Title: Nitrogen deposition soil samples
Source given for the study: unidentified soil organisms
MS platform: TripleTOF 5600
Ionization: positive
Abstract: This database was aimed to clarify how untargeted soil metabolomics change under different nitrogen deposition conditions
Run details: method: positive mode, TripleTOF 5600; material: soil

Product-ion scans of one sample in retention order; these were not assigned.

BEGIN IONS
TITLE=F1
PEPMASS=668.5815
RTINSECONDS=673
60.0481 1
81.0706 1
100.1141 3
105.0745 4
131.0852 1
195.0410 5
276.2295 4
294.2532 2
356.3454 4
366.3636 2
381.3810 2
382.3955 3
384.3280 6
385.3939 2
386.3418 10
387.3475 12
401.3632 4
402.3539 13
403.3597 6
404.3785 6
512.4257 1
615.4806 4
632.5425 2
632.5738 5
632.5947 3
650.5676 39
650.5993 17
650.6296 10
650.6584 24
668.5854 100
END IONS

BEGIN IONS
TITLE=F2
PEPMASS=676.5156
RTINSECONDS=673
106.0722 1
136.0627 25
283.2692 3
358.3059 1
359.3060 1
359.3210 1
360.3247 1
385.3301 2
403.3711 1
535.5064 1
578.5557 1
591.4931 1
640.5879 1
641.5939 15
658.5870 1
659.4536 3
659.6015 1
676.5146 100
END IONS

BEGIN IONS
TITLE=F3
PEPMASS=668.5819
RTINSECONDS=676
81.0781 2
101.1169 2
105.0699 3
159.1152 4
195.0377 5
277.2124 7
309.2403 4
340.2505 11
382.3880 8
384.3100 4
384.3308 2
385.3309 6
386.3302 15
386.3470 4
387.3313 8
387.3554 10
402.3559 13
403.3510 7
404.3806 7
480.3991 14
496.4457 11
498.4219 19
632.5975 19
650.4968 12
650.5190 3
650.5630 79
650.5859 37
650.6284 4
650.6626 30
651.5011 14
668.5770 100
END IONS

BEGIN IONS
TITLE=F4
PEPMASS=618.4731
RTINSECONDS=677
111.0453 16
124.0047 4
124.0114 12
201.1084 26
252.2681 12
283.2643 19
290.2782 13
334.2388 14
352.2523 38
401.2120 22
529.2540 9
533.4671 26
600.4579 100
601.2952 18
618.4650 28
END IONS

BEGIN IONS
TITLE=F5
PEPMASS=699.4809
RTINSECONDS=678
80.0488 7
95.0868 4
105.0687 6
375.3350 12
382.3061 10
384.3205 40
399.3404 24
400.3513 8
401.3503 37
434.4426 4
452.4490 76
616.5046 15
620.5222 5
640.5981 47
663.5493 40
663.5842 100
681.5826 70
681.6310 51
END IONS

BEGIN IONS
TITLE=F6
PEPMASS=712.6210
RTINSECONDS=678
74.0979 10
105.0679 6
122.0950 15
381.3795 62
452.4454 6
523.4727 10
523.5073 14
645.6347 100
649.6417 77
649.6782 15
667.6595 63
667.7124 16
681.6277 40
694.5828 64
694.6365 60
694.6656 72
END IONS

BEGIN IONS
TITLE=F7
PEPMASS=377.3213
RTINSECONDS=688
57.0710 25
69.0718 95
79.0530 4
81.0694 59
83.0886 26
95.0834 27
109.1014 7
157.1040 53
180.0926 25
181.0972 25
183.1141 38
197.1243 20
211.1405 14
251.1803 100
252.1886 71
253.1944 22
293.2262 40
END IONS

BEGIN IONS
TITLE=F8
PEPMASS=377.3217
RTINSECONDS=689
41.0419 14
55.0585 6
57.0710 6
67.0549 12
69.0695 100
81.0704 30
83.0851 57
91.0530 4
95.0840 18
123.1173 21
181.0996 25
183.1157 30
195.1132 39
197.1264 16
209.1310 16
211.1454 24
225.1663 11
251.1755 27
251.1850 12
252.1833 27
253.1934 36
293.2278 45
END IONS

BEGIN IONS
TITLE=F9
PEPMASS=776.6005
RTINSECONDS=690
74.1003 14
290.2844 42
290.2946 14
313.2836 44
314.2731 29
339.2843 77
340.2867 46
340.2977 15
384.3157 65
402.3603 67
577.5152 80
579.5342 100
645.6370 84
663.5772 64
665.6027 21
666.5942 21
701.6284 66
703.6990 67
736.6375 45
END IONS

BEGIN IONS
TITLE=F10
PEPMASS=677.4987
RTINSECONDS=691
151.0607 100
152.0683 2
END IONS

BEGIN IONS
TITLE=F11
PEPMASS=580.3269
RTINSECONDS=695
46.0686 11
60.0446 2
95.0852 7
123.1155 2
248.2050 5
256.2602 12
306.3041 9
324.3223 12
562.5529 100
580.3267 32
END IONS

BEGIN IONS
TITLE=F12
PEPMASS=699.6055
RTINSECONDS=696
80.0515 17
95.0866 4
374.3479 25
375.3584 8
382.3228 19
384.3296 72
386.3411 4
399.3331 22
401.3483 26
416.3880 22
416.4075 13
417.3722 9
417.3957 42
509.5103 5
510.4832 24
510.5103 10
619.5184 11
619.5447 16
620.4883 11
620.5093 27
620.5299 86
640.6360 5
663.5641 33
663.5969 100
681.5994 17
681.6172 95
699.6151 43
END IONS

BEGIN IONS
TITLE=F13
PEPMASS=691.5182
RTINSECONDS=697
124.0461 3
151.0624 100
301.1385 2
673.6747 4
691.5164 56
END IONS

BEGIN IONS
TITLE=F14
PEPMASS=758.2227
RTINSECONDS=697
73.0486 3
74.0963 1
147.0670 7
207.0335 4
221.0857 12
267.0016 4
281.0513 54
295.1009 3
299.0609 2
326.9720 7
341.0184 28
355.0703 14
369.1249 1
384.3249 1
400.9826 2
415.0396 15
429.0856 18
503.1061 28
695.6484 3
739.6047 1
741.1672 2
741.2003 1
755.8287 1
758.2213 100
END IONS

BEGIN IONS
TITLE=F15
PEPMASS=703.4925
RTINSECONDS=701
105.0705 4
131.0859 2
355.3022 3
356.2998 4
384.3275 14
385.3300 35
386.3362 34
387.3467 18
401.3520 12
402.3567 25
403.3638 17
404.3717 7
640.5811 5
665.5969 2
666.5976 3
667.6042 100
668.6176 88
685.6169 18
686.6282 29
703.4978 8
END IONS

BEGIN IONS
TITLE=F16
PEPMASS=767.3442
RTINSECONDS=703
89.0579 1
102.1287 4
395.1757 19
395.2089 1
578.5266 1
750.4661 3
767.3432 100
END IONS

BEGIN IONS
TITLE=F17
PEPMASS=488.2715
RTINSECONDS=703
45.0374 47
73.0299 80
113.0638 25
116.1080 50
205.1084 100
END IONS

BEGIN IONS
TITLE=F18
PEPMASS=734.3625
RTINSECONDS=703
80.0514 3
111.0461 8
131.0839 6
164.0901 17
173.0833 27
251.1859 6
299.2592 3
345.1621 7
355.2910 7
373.1841 18
384.3258 15
384.3435 5
399.3481 11
400.3401 26
401.3565 51
402.3661 7
417.3511 40
537.5042 69
579.5184 25
579.5463 29
654.4717 19
663.5448 19
663.5746 89
663.6072 14
667.6268 14
681.5962 100
699.5939 44
699.6202 22
703.6147 25
703.6371 5
717.3076 40
717.3360 35
717.3632 13
717.5921 10
717.6254 73
734.3669 91
END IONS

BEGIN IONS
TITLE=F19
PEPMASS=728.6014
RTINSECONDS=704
105.0719 3
122.0893 7
131.0927 3
241.2175 20
297.2710 3
325.3087 7
381.3858 9
382.3066 4
382.3618 4
382.3817 8
383.3944 10
384.3252 41
386.3375 31
401.3539 23
403.3533 7
403.3737 3
412.3661 5
483.3603 4
539.4868 5
646.6382 4
647.6393 73
647.6788 8
665.6008 100
665.6536 7
666.5901 5
669.6142 52
678.6003 5
683.6046 32
683.6343 11
683.6582 40
683.6920 7
687.4329 4
693.5345 7
693.6057 11
693.6288 11
728.5980 21
END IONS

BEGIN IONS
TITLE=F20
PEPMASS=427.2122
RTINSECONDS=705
129.0610 12
156.9613 3
427.2076 100
END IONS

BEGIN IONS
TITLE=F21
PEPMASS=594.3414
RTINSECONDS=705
60.0851 45
576.5740 59
577.4715 39
594.3467 100
END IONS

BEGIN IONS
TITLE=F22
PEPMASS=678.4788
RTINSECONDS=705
45.0391 9
89.0596 4
93.0700 16
107.0517 9
133.0881 20
163.0748 14
165.0970 22
247.2044 34
291.2245 15
549.4595 10
549.5009 100
660.6083 11
678.4733 67
END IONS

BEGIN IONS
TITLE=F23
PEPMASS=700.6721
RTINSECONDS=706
105.0708 7
195.1243 3
355.3011 7
358.3063 37
375.3337 7
375.3557 4
381.3761 4
384.3256 48
386.3405 40
401.3513 32
403.3705 15
641.5761 16
641.6060 41
641.6478 3
663.5737 21
664.5834 6
665.5947 100
665.6500 2
682.6254 2
683.5985 17
700.6674 55
END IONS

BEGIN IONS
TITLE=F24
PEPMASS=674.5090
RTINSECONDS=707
105.0741 7
122.0984 2
187.1395 2
355.2980 3
358.3086 29
375.3300 13
375.3466 11
384.3154 16
384.3342 5
386.3332 3
386.3488 6
401.3378 2
401.3546 16
639.5785 100
657.5577 2
657.5778 10
657.6083 13
674.5127 11
END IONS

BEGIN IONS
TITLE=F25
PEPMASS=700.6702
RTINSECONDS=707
105.0697 8
131.0847 2
145.1078 2
355.3054 5
358.3102 27
367.3007 2
375.3385 15
384.3272 41
385.3328 3
386.3397 32
400.3223 5
401.3542 28
403.3684 13
641.5936 83
664.5782 10
665.5961 100
683.5630 3
683.6104 19
689.5999 6
689.6605 3
700.6696 63
END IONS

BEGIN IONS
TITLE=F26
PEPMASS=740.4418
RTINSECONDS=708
100.1113 4
358.3156 6
367.1477 2
381.3851 16
384.3300 4
384.3498 2
386.3369 6
403.3658 2
551.4697 5
627.6317 4
641.6025 16
645.6320 100
645.6664 4
663.6088 2
663.6384 16
663.6555 14
681.6042 4
681.6503 58
681.6958 7
740.4387 27
END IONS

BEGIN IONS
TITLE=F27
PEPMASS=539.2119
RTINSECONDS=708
73.0469 7
80.0501 6
147.0682 9
149.0478 5
195.0320 5
223.0751 8
224.0619 8
281.0503 22
282.0555 17
283.0587 17
283.0777 11
284.0434 11
284.0684 2
327.9820 2
328.9637 5
344.0091 4
418.0328 20
506.1091 12
522.1329 9
539.2045 100
END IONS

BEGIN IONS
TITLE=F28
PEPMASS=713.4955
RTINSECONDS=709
83.0856 5
95.0862 4
105.0691 6
131.0850 5
323.1336 9
355.3029 2
383.3887 10
384.3177 4
384.3280 31
385.3243 13
386.3441 33
387.3435 26
401.3268 5
401.3441 16
401.3608 4
402.3518 16
403.3681 8
414.3771 45
431.3970 10
466.4562 95
484.4697 51
484.4899 6
650.6631 3
668.5873 15
668.6146 49
668.6543 25
689.5734 39
689.5931 14
689.6495 31
695.6403 100
695.6710 58
END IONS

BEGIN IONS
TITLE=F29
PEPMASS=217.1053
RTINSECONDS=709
45.0403 3
83.0507 23
111.0466 25
217.1033 100
END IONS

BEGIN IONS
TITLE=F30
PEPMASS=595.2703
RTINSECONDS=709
282.2751 1
595.2683 100
END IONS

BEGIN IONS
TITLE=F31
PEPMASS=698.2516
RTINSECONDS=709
57.0380 5
71.0830 8
147.0671 20
207.0309 61
221.0837 81
281.0543 33
295.0992 59
295.1123 23
369.1236 91
381.3835 26
382.3081 13
384.3227 6
386.3377 26
398.3881 20
443.1449 21
509.4623 7
509.4852 74
509.5061 100
551.4864 15
591.1680 8
618.5279 16
618.5521 98
618.5811 49
662.6215 25
680.5992 17
680.6711 9
698.2501 52
END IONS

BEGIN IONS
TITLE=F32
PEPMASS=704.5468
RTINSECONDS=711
117.0728 1
164.0931 14
357.3056 1
384.3072 1
384.3324 2
385.3165 2
385.3325 3
386.3363 5
387.3362 3
388.3444 1
388.3583 1
401.3440 1
401.3748 1
402.3521 3
403.3649 3
404.3635 1
405.3635 1
405.3813 1
510.4913 1
575.5040 1
575.5266 1
641.5786 1
666.5938 2
668.5754 2
668.6085 7
669.6219 18
679.5502 2
679.5856 2
686.6211 4
687.6050 1
687.6276 2
687.6603 2
704.5441 100
END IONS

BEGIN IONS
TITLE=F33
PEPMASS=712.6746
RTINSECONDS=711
105.0736 2
164.0954 8
355.3067 2
384.3303 25
385.4036 5
386.3145 2
386.3409 36
387.3257 2
401.3361 4
401.3553 14
403.3692 15
466.4591 3
484.4760 7
645.6376 5
649.6418 8
649.6702 10
667.6068 100
667.6719 4
694.6360 3
695.6412 13
704.5217 7
704.5590 23
704.6306 42
712.6682 47
END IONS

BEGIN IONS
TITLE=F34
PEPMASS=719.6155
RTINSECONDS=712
356.3020 2
384.3235 9
385.3308 25
401.3535 9
402.3561 21
666.6001 100
684.6105 22
702.6211 49
719.6165 5
END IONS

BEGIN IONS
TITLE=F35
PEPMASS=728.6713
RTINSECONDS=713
105.0724 12
241.2112 15
355.2922 20
365.3646 16
381.3848 7
382.3786 5
383.3908 11
384.3162 27
384.3355 15
385.3215 12
386.3426 45
387.3386 19
388.3537 11
401.3461 19
401.3592 17
403.3728 32
523.4652 6
539.4984 10
565.5232 8
646.6457 9
647.6125 18
647.6371 82
665.5714 20
665.5975 96
665.6466 27
666.6032 7
668.6443 7
669.6010 10
669.6285 52
683.5864 26
683.6204 51
683.6562 74
693.5922 15
693.6266 10
710.5984 6
728.6819 100
END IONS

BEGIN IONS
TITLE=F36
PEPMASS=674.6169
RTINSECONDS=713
105.0706 5
131.0846 2
355.2954 3
358.3098 31
367.3088 3
375.3359 11
384.3272 25
401.3521 16
639.5803 100
656.5901 4
657.4780 5
657.5985 21
674.6215 3
END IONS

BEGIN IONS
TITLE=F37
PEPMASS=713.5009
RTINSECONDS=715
105.0704 3
109.1022 2
123.0998 3
221.0835 3
355.3063 8
382.3794 10
384.3245 20
384.3449 3
385.3324 7
386.3339 22
387.3427 7
387.3550 3
401.3471 19
401.3716 9
402.3385 4
404.3755 7
412.3471 4
414.3736 48
414.3944 4
431.3852 7
431.4100 9
454.3606 4
466.4597 62
466.4869 14
484.4679 53
562.4692 6
601.4750 6
616.5467 3
667.6166 14
668.5677 5
668.6032 28
668.6324 16
668.6462 3
695.6038 12
695.6508 100
713.5076 11
END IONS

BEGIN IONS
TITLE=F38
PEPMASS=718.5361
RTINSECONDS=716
355.2981 5
367.3015 2
384.3265 41
401.3526 33
665.5970 100
683.6059 21
701.6176 47
END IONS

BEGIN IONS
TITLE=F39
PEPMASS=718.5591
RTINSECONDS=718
355.2992 5
367.3002 2
384.3262 40
401.3530 32
665.5967 100
683.6070 22
701.6180 48
718.5609 4
END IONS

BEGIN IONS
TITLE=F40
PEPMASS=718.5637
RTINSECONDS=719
355.2978 4
384.3262 40
401.3517 32
665.5944 100
683.6048 22
701.6152 50
END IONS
